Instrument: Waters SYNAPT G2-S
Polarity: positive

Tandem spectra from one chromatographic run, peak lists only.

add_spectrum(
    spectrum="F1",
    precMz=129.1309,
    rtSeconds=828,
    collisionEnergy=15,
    peak_mz=[101.206, 93.082, 93.858, 112.107, 101.247],
    h=[100.00, 28.42, 27.47, 8.01, 3.63]
)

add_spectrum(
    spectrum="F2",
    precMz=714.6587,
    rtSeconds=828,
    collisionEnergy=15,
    peak_mz=[546.970, 604.018, 694.345, 550.786, 240.131, 446.503, 662.617, 224.168, 223.169, 685.715, 564.001, 421.262, 268.248, 675.440, 679.425, 480.563, 626.350, 537.782, 187.139, 418.299, 688.724, 237.117, 426.262, 242.176, 309.049, 406.779, 460.769, 553.240],
    h=[100.00, 61.57, 41.24, 40.11, 37.84, 33.33, 32.20, 31.64, 30.52, 30.52, 29.37, 27.12, 26.56, 25.42, 25.42, 24.85, 23.73, 23.17, 22.60, 22.60, 22.60, 22.03, 21.47, 20.90, 20.90, 20.90, 20.90, 20.90]
)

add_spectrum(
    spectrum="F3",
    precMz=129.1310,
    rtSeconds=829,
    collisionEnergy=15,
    peak_mz=[112.106, 78.304, 51.478, 112.102],
    h=[100.00, 57.08, 55.32, 47.02]
)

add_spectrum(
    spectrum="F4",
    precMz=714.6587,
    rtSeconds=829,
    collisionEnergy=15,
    peak_mz=[468.349, 110.063, 698.911, 661.915, 675.902, 67.977, 661.932, 683.401, 233.168, 546.349, 201.119, 549.842, 605.403, 602.689, 679.363, 558.985, 426.275, 694.974, 661.411, 615.848, 115.076, 299.209, 624.401, 130.097, 650.337, 260.105, 366.236, 169.132],
    h=[100.00, 94.29, 84.28, 74.27, 68.55, 65.72, 52.98, 51.42, 47.85, 47.85, 47.14, 47.14, 46.44, 44.29, 40.72, 38.57, 37.87, 36.43, 35.72, 35.01, 32.86, 32.86, 32.86, 32.15, 30.00, 29.30, 29.30, 28.56]
)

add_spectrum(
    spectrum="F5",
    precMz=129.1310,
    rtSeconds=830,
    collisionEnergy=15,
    peak_mz=[56.677],
    h=[100.00]
)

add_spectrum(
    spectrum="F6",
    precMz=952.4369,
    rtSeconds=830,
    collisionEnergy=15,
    peak_mz=[952.440, 896.769, 875.998, 882.062, 931.534, 800.723, 923.539, 948.522, 815.002, 913.524, 942.944, 549.280, 934.118, 638.287, 947.612, 942.272, 872.263, 933.679, 690.385, 699.746, 675.909, 914.143, 581.723, 945.664, 620.377, 930.546, 942.139, 846.087],
    h=[100.00, 42.98, 32.81, 31.41, 28.43, 26.50, 25.79, 25.09, 21.42, 20.88, 20.70, 18.42, 18.26, 17.54, 17.19, 16.68, 15.26, 15.26, 14.74, 14.57, 14.04, 14.04, 13.87, 13.16, 12.64, 12.11, 12.11, 11.41]
)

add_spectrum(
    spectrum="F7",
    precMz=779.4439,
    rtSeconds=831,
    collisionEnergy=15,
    peak_mz=[777.737, 641.162, 737.535, 726.451, 770.366, 635.381, 538.857, 703.022, 753.189, 623.689, 370.240, 572.953, 752.926, 430.199, 546.717, 716.935, 554.708, 197.123, 687.674, 251.107, 422.938, 701.396, 534.244, 185.157, 762.027, 140.988, 564.002, 120.070],
    h=[100.00, 74.76, 39.21, 34.57, 33.81, 28.93, 26.95, 26.95, 26.22, 25.73, 24.02, 24.02, 21.57, 21.33, 20.59, 19.85, 17.90, 17.65, 16.91, 16.42, 16.42, 16.17, 15.93, 15.20, 14.47, 14.22, 13.72, 13.61]
)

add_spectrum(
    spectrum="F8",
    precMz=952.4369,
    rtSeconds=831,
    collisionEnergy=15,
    peak_mz=[950.569, 476.289, 914.642, 922.198, 688.887, 814.469, 72.072, 889.916, 840.335, 556.166, 902.925, 845.043, 909.865, 232.106, 149.065, 785.094, 790.508, 930.971, 456.219, 663.429, 841.745, 832.805, 843.713, 846.027, 914.142, 895.755, 898.987, 327.162],
    h=[100.00, 72.71, 66.46, 60.50, 51.42, 47.97, 42.63, 39.18, 38.23, 36.67, 35.11, 27.27, 27.27, 25.39, 25.07, 24.45, 23.32, 22.57, 21.63, 20.69, 20.37, 20.07, 19.43, 19.12, 19.12, 18.81, 18.81, 18.49]
)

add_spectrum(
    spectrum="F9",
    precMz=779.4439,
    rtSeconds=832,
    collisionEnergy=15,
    peak_mz=[762.440, 686.253, 710.080, 703.897, 129.097, 772.796, 661.423, 772.188, 656.724, 418.227, 713.432, 84.074, 563.686, 743.924, 122.052, 312.309, 110.066, 766.429, 626.055, 84.036, 360.049, 619.697, 358.041, 668.692, 662.348, 108.079, 181.127, 602.695],
    h=[100.00, 95.61, 77.98, 67.29, 64.50, 60.99, 60.40, 59.77, 58.50, 49.05, 47.17, 45.92, 45.92, 44.65, 44.02, 43.41, 42.14, 42.14, 41.50, 39.62, 33.96, 33.96, 33.33, 33.33, 32.71, 32.08, 31.45, 30.81]
)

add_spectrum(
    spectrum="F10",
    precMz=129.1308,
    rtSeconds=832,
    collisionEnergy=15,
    peak_mz=[112.104, 95.560, 68.679, 108.313, 113.108, 86.445],
    h=[100.00, 33.91, 25.17, 24.23, 19.13, 18.26]
)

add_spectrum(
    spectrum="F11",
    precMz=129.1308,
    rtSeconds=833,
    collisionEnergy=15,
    peak_mz=[129.134],
    h=[100.00]
)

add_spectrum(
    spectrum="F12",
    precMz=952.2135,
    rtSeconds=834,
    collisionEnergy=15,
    peak_mz=[898.196, 934.352, 698.736, 934.123, 855.320, 902.560, 927.849, 942.638, 559.638, 601.218, 948.771, 824.124, 910.490, 584.003, 839.451, 894.712, 225.046, 949.771, 856.111, 914.120, 662.401, 316.129, 653.859, 846.023, 889.486, 572.932, 772.963, 919.394],
    h=[100.00, 81.98, 60.31, 59.94, 58.12, 57.79, 53.81, 46.23, 45.86, 44.76, 39.37, 38.64, 38.27, 35.75, 35.75, 34.29, 33.58, 29.61, 29.24, 28.90, 28.53, 27.80, 27.44, 27.09, 26.72, 25.63, 24.55, 24.19]
)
